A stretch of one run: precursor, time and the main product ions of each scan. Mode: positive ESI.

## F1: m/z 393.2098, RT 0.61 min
195.0567, 7
393.2094, 999

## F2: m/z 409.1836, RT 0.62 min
349.1851, 80
407.1870, 999
409.1846, 714

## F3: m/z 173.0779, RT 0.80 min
77.9909, 37
84.9562, 78
87.0431, 81
104.0018, 81
109.0988, 67
120.9757, 53
121.0265, 64
122.0200, 110
126.9721, 76
128.9837, 35
132.0975, 69
137.0580, 117
143.9966, 85
146.9938, 85
148.9748, 74
149.9593, 81
150.0119, 131
151.9370, 55
152.0396, 87
155.0714, 74
158.0987, 37
173.0799, 999

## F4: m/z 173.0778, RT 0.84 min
90.9041, 123
107.9509, 81
109.1018, 148
111.0832, 29
131.0466, 63
148.9686, 65
149.9424, 58
151.0568, 76
173.0774, 999

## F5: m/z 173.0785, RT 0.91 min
86.0930, 81
122.0171, 58
126.9715, 51
127.1116, 119
132.0047, 116
132.0988, 104
148.9738, 119
149.9482, 61
150.0145, 170
162.9957, 83
167.9507, 56
173.0802, 999

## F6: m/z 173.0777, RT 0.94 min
87.0450, 92
99.0007, 61
105.0375, 85
109.0978, 61
113.9639, 124
114.9488, 58
119.0845, 77
131.9989, 130
137.0404, 92
150.9737, 87
151.0044, 74
167.9477, 69
173.0786, 999

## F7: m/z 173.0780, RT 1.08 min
83.0866, 83
84.9437, 111
84.9608, 93
85.9451, 63
99.0013, 67
109.1040, 79
117.9450, 74
132.0001, 107
132.9616, 107
155.0730, 70
155.9769, 46
157.0907, 104
173.0793, 999

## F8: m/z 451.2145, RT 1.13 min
87.0399, 11
127.9778, 11
156.8772, 14
174.9826, 14
175.0273, 12
190.0095, 10
201.0653, 10
207.0528, 13
236.1209, 12
242.0389, 13
252.0492, 12
267.0940, 12
276.8804, 11
281.0335, 14
283.0748, 11
323.1311, 12
353.0542, 12
360.2524, 10
363.1083, 12
393.2049, 202
394.2107, 70
395.2148, 15
424.8073, 17
431.7971, 15
433.1123, 9
437.2493, 11
449.2020, 15
451.2153, 999

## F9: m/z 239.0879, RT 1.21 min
89.0602, 155
115.0309, 58
122.0253, 83
133.0849, 53
155.9737, 200
168.9120, 73
169.9207, 70
170.9240, 118
174.0721, 95
175.0942, 88
175.1309, 90
176.9854, 75
179.1114, 105
195.1185, 63
200.1329, 53
214.9227, 83
215.0276, 58
231.9384, 65
239.0876, 999

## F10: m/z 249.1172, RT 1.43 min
93.0724, 107
123.0202, 113
125.0380, 113
132.0828, 93
133.0957, 107
140.0586, 34
155.9745, 124
161.0616, 107
168.9264, 68
177.1273, 65
199.0136, 79
202.0834, 82
205.0848, 113
207.0517, 158
211.9601, 85
221.0685, 71
225.0631, 71
226.0557, 99
233.8906, 104
249.1169, 999

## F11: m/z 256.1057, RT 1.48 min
89.0599, 108
99.0783, 95
133.0835, 285
138.0477, 193
141.0679, 105
145.0230, 114
149.9894, 101
152.9663, 149
175.1127, 105
177.1120, 174
177.1560, 105
179.1702, 98
183.0789, 346
192.0301, 127
195.0762, 101
196.0866, 133
205.0883, 168
209.9095, 193
213.0755, 133
213.9227, 371
214.9191, 111
216.9769, 111
219.2156, 162
227.1981, 92
231.9314, 209
240.1700, 162
247.1058, 155
256.1067, 999

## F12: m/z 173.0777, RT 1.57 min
74.8781, 77
89.9071, 50
102.9621, 34
113.9638, 90
131.9294, 94
143.0461, 65
148.9765, 92
149.9747, 27
150.0150, 69
156.1363, 54
157.9667, 31
167.9462, 90
173.0773, 999

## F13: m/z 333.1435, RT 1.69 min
86.0960, 109
127.0210, 143
139.1112, 128
154.0265, 230
155.0145, 102
156.0150, 98
164.0707, 121
171.1385, 102
183.1465, 113
185.0405, 121
202.0626, 106
219.0246, 550
220.0091, 102
223.0535, 151
225.1805, 102
255.2389, 158
261.8628, 87
264.9876, 121
267.9023, 158
269.1118, 128
273.8520, 98
310.1345, 121
316.0881, 200
316.1193, 735
317.1120, 173
324.8245, 94
331.2266, 238
333.1448, 999

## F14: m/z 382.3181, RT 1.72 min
97.9679, 96
142.0078, 40
156.1367, 409
157.1433, 126
161.1304, 47
171.1348, 59
177.0085, 40
183.1170, 40
183.1489, 999
192.0387, 67
199.0518, 62
199.1376, 50
219.0517, 40
235.0856, 69
238.0393, 85
239.0534, 44
251.1162, 44
253.8929, 47
254.0697, 52
256.0576, 49
293.1439, 42
307.1002, 57
311.1869, 42
325.1493, 60
331.2107, 116
332.1748, 40
349.2226, 64
368.2305, 42

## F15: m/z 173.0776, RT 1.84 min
84.9348, 121
84.9589, 115
109.0995, 165
127.0602, 115
131.9996, 109
145.0767, 125
146.9778, 59
148.9763, 330
149.9390, 177
150.0191, 96
156.1395, 75
173.0785, 999

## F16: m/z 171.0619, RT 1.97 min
84.9590, 335
102.9475, 131
147.0472, 203
171.0622, 999

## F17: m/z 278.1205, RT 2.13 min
99.9883, 168
138.0339, 301
138.0515, 137
147.0355, 248
149.0237, 183
160.0388, 221
161.0618, 484
163.0285, 153
177.1327, 160
182.0512, 172
183.0770, 656
196.0811, 351
203.0743, 175
204.0763, 160
205.0154, 290
207.0548, 359
208.9376, 168
213.9190, 191
214.0539, 183
218.1002, 149
218.9198, 156
231.9346, 206
233.0717, 221
249.1140, 416
254.9474, 252
268.9126, 183
275.9184, 160
278.1216, 999

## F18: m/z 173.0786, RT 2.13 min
84.9598, 154
107.9501, 90
125.9525, 83
130.9635, 69
133.1006, 80
147.0292, 90
148.9775, 109
149.9428, 107
150.0456, 102
170.0493, 99
173.0796, 999

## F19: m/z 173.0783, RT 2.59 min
84.9568, 60
109.0980, 66
122.0185, 85
131.9254, 94
148.9747, 77
149.9796, 68
150.0136, 149
173.0809, 999

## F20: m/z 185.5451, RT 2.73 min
107.0715, 111
108.0810, 28
121.0380, 21
122.0618, 28
134.0479, 31
136.0755, 330
137.0160, 89
166.0182, 999
167.0223, 56

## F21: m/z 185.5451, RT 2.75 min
106.0663, 29
107.0726, 134
122.0577, 40
134.0470, 41
136.0752, 338
137.0169, 53
138.0206, 23
166.0186, 999
167.0228, 55

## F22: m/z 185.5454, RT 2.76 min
106.0643, 42
107.0723, 219
108.0790, 35
122.0588, 75
134.0468, 45
136.0754, 424
137.0166, 68
138.0222, 28
166.0193, 999
167.0225, 71

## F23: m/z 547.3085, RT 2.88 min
80.0545, 29
89.0577, 18
102.0661, 16
109.1011, 15
122.0595, 15
125.0947, 19
133.0842, 65
146.0943, 18
151.0679, 18
166.0783, 16
167.1074, 16
172.0910, 16
173.0807, 17
183.0467, 16
188.1044, 19
199.1309, 183
210.1118, 17
221.1337, 32
236.9576, 15
255.0938, 15
312.1966, 16
375.2034, 23
395.1680, 16
403.0970, 15
435.2585, 18
544.2834, 16
545.3199, 36
547.3060, 999

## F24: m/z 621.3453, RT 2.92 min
95.0515, 14
133.0882, 28
195.1143, 17
212.9147, 23
228.9284, 20
243.9404, 32
245.9361, 41
246.9186, 18
247.9318, 15
258.1810, 16
267.9460, 16
269.9423, 16
274.9346, 17
285.9556, 23
287.9500, 15
305.1508, 15
312.0180, 17
333.9485, 19
393.9647, 24
413.9750, 44
419.2272, 21
475.9960, 23
540.0104, 62
558.0170, 30
619.1985, 17
619.3312, 26
619.3691, 27
621.3468, 999

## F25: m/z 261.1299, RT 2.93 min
105.0753, 35
117.0714, 73
138.0986, 59
145.1019, 88
155.0751, 103
158.0576, 73
168.0812, 138
188.0776, 129
192.0582, 94
208.0702, 123
229.1476, 94
250.0878, 108
261.1304, 999

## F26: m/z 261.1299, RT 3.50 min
128.0698, 44
130.0235, 79
130.0634, 90
144.0437, 37
144.0856, 80
145.0427, 51
145.0949, 57
158.0461, 34
159.0686, 999
160.0735, 106
162.0562, 354
172.0756, 322
173.0756, 39
175.0612, 73
176.0630, 44
178.0445, 39
186.0893, 505
188.0697, 57
189.0746, 36
199.1659, 37
200.0862, 51
200.1147, 43
214.1245, 60
228.1378, 29
236.0529, 40
258.2829, 33
259.1062, 87
261.1279, 512

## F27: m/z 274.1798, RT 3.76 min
95.0856, 8
121.0485, 6
130.0660, 27
131.0677, 6
143.0160, 6
144.0440, 9
146.0589, 9
158.0600, 17
159.0684, 167
160.0714, 8
162.0558, 45
172.0742, 46
175.0354, 7
176.0686, 13
184.0760, 15
186.0904, 88
200.1060, 11
212.1100, 8
212.1982, 6
221.9351, 6
223.0256, 6
229.1312, 6
242.1532, 6
246.1495, 8
255.1692, 6
256.1732, 7
256.2662, 7
274.1795, 999

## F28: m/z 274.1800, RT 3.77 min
94.0742, 8
97.0644, 9
109.0651, 7
130.0664, 30
135.9038, 8
136.9290, 6
146.0650, 11
147.0641, 5
152.1061, 10
158.0584, 28
159.0675, 234
160.0726, 19
162.0538, 44
172.0771, 85
173.0788, 9
175.0571, 8
175.1477, 9
184.0723, 9
186.0910, 117
187.0932, 11
188.0663, 7
190.9642, 9
195.1166, 7
200.1078, 13
242.1699, 8
256.1709, 7
256.2594, 6
274.1801, 999

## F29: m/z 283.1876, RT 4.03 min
107.0835, 40
129.0667, 51
154.0641, 64
154.9422, 73
159.0659, 121
161.1304, 64
162.0521, 64
167.1446, 51
170.0546, 55
172.0769, 70
177.1104, 70
184.0720, 64
190.9560, 59
195.1360, 84
198.0862, 183
201.1928, 66
239.1510, 99
240.1363, 53
241.1215, 44
281.1991, 35
283.1896, 999

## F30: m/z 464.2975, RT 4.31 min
85.1004, 26
89.0591, 168
133.0849, 138
166.0908, 24
177.1106, 60
183.1744, 53
227.2000, 999
228.2037, 152
271.2278, 21
333.1864, 27

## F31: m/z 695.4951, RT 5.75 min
89.0593, 36
171.1374, 900
172.1404, 87
177.1118, 23
199.1688, 999
200.1725, 115
283.2626, 82

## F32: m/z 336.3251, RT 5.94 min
91.0736, 24
109.1248, 28
110.1162, 16
115.0991, 15
136.1391, 21
150.1239, 151
152.1378, 28
194.1178, 43
195.1299, 146
196.1288, 14
209.1431, 20
213.1345, 15
224.1750, 680
225.1788, 49
336.3250, 999

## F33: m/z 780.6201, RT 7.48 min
89.0602, 21
121.0990, 11
145.0985, 12
156.1047, 20
171.1389, 60
172.1401, 13
175.1317, 15
199.1687, 34
227.2005, 521
228.2032, 74
255.2296, 30
283.2597, 57
284.2723, 19
311.2935, 12
367.3504, 12
694.0070, 12
780.6203, 999

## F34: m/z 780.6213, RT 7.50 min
79.0567, 13
117.0923, 14
133.0873, 13
135.1158, 14
142.0833, 13
143.1064, 29
157.0839, 13
170.1162, 22
171.1372, 39
199.1683, 58
227.2001, 551
228.2052, 57
229.2116, 20
255.2333, 111
276.1610, 16
283.2628, 44
284.2737, 21
309.2842, 13
311.2926, 81
312.3051, 18
365.3383, 18
367.3591, 63
368.3544, 15
693.9943, 25
776.5028, 15
777.5286, 24
778.5355, 20
780.6210, 999

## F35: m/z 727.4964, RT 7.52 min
81.0665, 7
95.0891, 9
199.1436, 8
199.1701, 10
227.1986, 71
228.2006, 9
229.2050, 11
275.1082, 10
276.1136, 7
309.2829, 7
311.2943, 20
319.1358, 39
323.2537, 7
413.2502, 14
415.7268, 8
425.2816, 8
443.2996, 38
457.2771, 16
473.2727, 31
501.3026, 300
502.3053, 32
503.2955, 9
529.3353, 9
723.5386, 9
724.5517, 10
725.4905, 7
725.5276, 12
727.4987, 999

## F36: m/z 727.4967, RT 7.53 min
95.0833, 12
137.1338, 11
171.1154, 10
227.2006, 49
228.2026, 19
261.1360, 9
282.2837, 12
311.2933, 14
312.2923, 10
319.1367, 29
385.2245, 13
413.2496, 15
414.2625, 14
415.2581, 11
427.4318, 33
443.3023, 11
457.2788, 11
458.2877, 13
473.2730, 20
501.3036, 209
502.2968, 46
503.3148, 18
527.3204, 21
529.3351, 24
724.5440, 23
725.5129, 14
725.5632, 12
727.4991, 999

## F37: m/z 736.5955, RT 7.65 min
79.0563, 17
81.0722, 36
89.0609, 15
143.1067, 228
144.1085, 46
151.1435, 19
171.1417, 58
199.1704, 94
227.2010, 600
228.1782, 24
228.2093, 67
229.2163, 19
255.2327, 70
283.2608, 88
284.2587, 29
311.2957, 357
312.2603, 19
312.2967, 60
357.2770, 54
359.2895, 16
367.3539, 134
368.3592, 44
393.3714, 20
436.7398, 23
563.5032, 82
564.5072, 52
733.4775, 25
736.5958, 999

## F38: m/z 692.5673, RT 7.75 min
85.1034, 17
107.0850, 41
117.0915, 16
121.1005, 17
133.0855, 24
133.1052, 19
135.1138, 25
143.1079, 112
149.1327, 16
156.0954, 16
171.1400, 24
199.1664, 19
201.1674, 22
211.1452, 20
227.1995, 474
228.2041, 103
255.2317, 19
283.2656, 37
311.2948, 90
318.2127, 22
321.2589, 38
339.2709, 38
414.2988, 235
415.3061, 34
516.5203, 20
552.5352, 77
690.4536, 20
692.5681, 999

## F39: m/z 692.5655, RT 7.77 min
76.0383, 30
107.0870, 19
117.0905, 45
121.1022, 27
143.1055, 110
147.1158, 24
159.1133, 41
171.1364, 38
184.1754, 18
215.1853, 36
227.2011, 619
228.2021, 133
229.1992, 24
243.1719, 36
243.2112, 19
255.2265, 22
283.2696, 52
284.2674, 29
311.2932, 177
312.2974, 43
326.3062, 36
339.2656, 26
414.2983, 226
415.3026, 46
416.3074, 30
552.5358, 46
689.4882, 22
692.5688, 999

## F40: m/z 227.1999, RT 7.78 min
140.0361, 115
227.2010, 999

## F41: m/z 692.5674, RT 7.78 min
95.0838, 21
99.0798, 23
133.1035, 28
143.1045, 157
156.0975, 31
169.1202, 27
171.1395, 63
175.1099, 23
187.1529, 26
199.1674, 96
215.1433, 25
227.1997, 665
228.2023, 104
229.2023, 22
255.2290, 88
283.2613, 84
299.2592, 22
311.2924, 134
322.2513, 30
359.2749, 22
414.3014, 313
415.3004, 84
548.4886, 23
552.5390, 100
553.5530, 31
649.5222, 30
689.4728, 41
692.5695, 999

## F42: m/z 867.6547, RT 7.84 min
98.9832, 52
171.1379, 61
199.1681, 29
227.2000, 981
228.2036, 143
255.2314, 999
256.2348, 155
283.2640, 31
311.2931, 61

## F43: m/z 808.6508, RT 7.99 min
89.0582, 8
139.1149, 7
171.1362, 48
172.1377, 9
199.1256, 8
199.1685, 33
200.1708, 7
227.1984, 215
228.2034, 26
242.1519, 9
244.1677, 7
255.2312, 164
256.2377, 35
260.1624, 7
270.1581, 6
283.2629, 35
284.2641, 7
309.2937, 9
311.2948, 34
312.3004, 10
388.3106, 7
639.4288, 6
789.1528, 6
804.5596, 11
805.5842, 7
806.6533, 11
806.8593, 6
808.6518, 999

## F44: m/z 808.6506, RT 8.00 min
95.0865, 8
96.0879, 9
98.9844, 10
115.1045, 9
117.0933, 8
171.1332, 23
184.0786, 12
199.1682, 90
200.1736, 18
209.0841, 10
227.1991, 261
228.2010, 32
242.2078, 8
255.2313, 180
256.2334, 64
283.2614, 83
284.2724, 14
288.1708, 8
309.2807, 44
310.2727, 9
311.2917, 41
312.2939, 16
352.1781, 8
353.1812, 8
628.3593, 8
804.5507, 11
806.6326, 18
808.6514, 999

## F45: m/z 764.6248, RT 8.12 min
81.0696, 7
109.1000, 6
167.9405, 5
171.1390, 19
199.1702, 19
227.1997, 198
228.2045, 26
229.2095, 7
255.2315, 167
256.2347, 35
257.2341, 6
283.2588, 20
311.2892, 12
312.2914, 8
587.5012, 6
760.5376, 6
761.5349, 8
762.6232, 6
764.6249, 999

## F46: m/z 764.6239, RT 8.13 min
81.0324, 7
101.0597, 10
105.0671, 5
115.0693, 9
132.9714, 6
175.1323, 8
199.1419, 6
199.1692, 43
227.1989, 161
228.2050, 26
243.1996, 7
255.2305, 205
256.2348, 25
271.2198, 7
271.2389, 6
283.2624, 24
284.2682, 8
299.2617, 6
309.2783, 37
310.2852, 15
311.2876, 8
312.2924, 8
589.5169, 5
746.6213, 5
761.5305, 9
762.6187, 16
764.6268, 999

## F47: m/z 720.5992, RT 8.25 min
171.1416, 8
179.0288, 5
193.0490, 6
199.1661, 7
227.2003, 160
228.2040, 20
246.1949, 6
255.2310, 243
256.2322, 19
257.2344, 7
283.2601, 7
307.2552, 6
309.2839, 12
311.2964, 26
312.2962, 10
395.3880, 17
675.5551, 12
702.1641, 5
718.4814, 5
718.9412, 6
720.5998, 999

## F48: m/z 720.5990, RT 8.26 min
83.0871, 5
107.0860, 6
117.0687, 5
163.1472, 5
171.1392, 11
177.1268, 7
199.1398, 7
199.1665, 47
227.1994, 139
228.2007, 18
246.1094, 5
255.2324, 165
256.2337, 13
283.2663, 20
309.2805, 6
311.2963, 26
395.3683, 9
396.3880, 11
549.5154, 5
715.4682, 7
716.3464, 6
717.5188, 9
718.5742, 9
720.5981, 999

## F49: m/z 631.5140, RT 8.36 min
199.1675, 24
227.2000, 998
228.2039, 150
255.2313, 999
256.2346, 161
283.2631, 29

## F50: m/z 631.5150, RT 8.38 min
199.1679, 26
227.1998, 999
228.2035, 131
255.2310, 978
256.2345, 165
283.2642, 33

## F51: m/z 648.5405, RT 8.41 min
199.1683, 48
227.2001, 999
228.2051, 138
255.2310, 989
256.2356, 161
257.2363, 21
283.2638, 83
648.5433, 130

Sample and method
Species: Homo sapiens
Acquired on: maXis
Material: feces (swab extract)
Extract: 90% ethanol
Method: RP C18 LC-MS/MS positive, maXis qTOF
Title: AMG 500 antibiotics 09222016
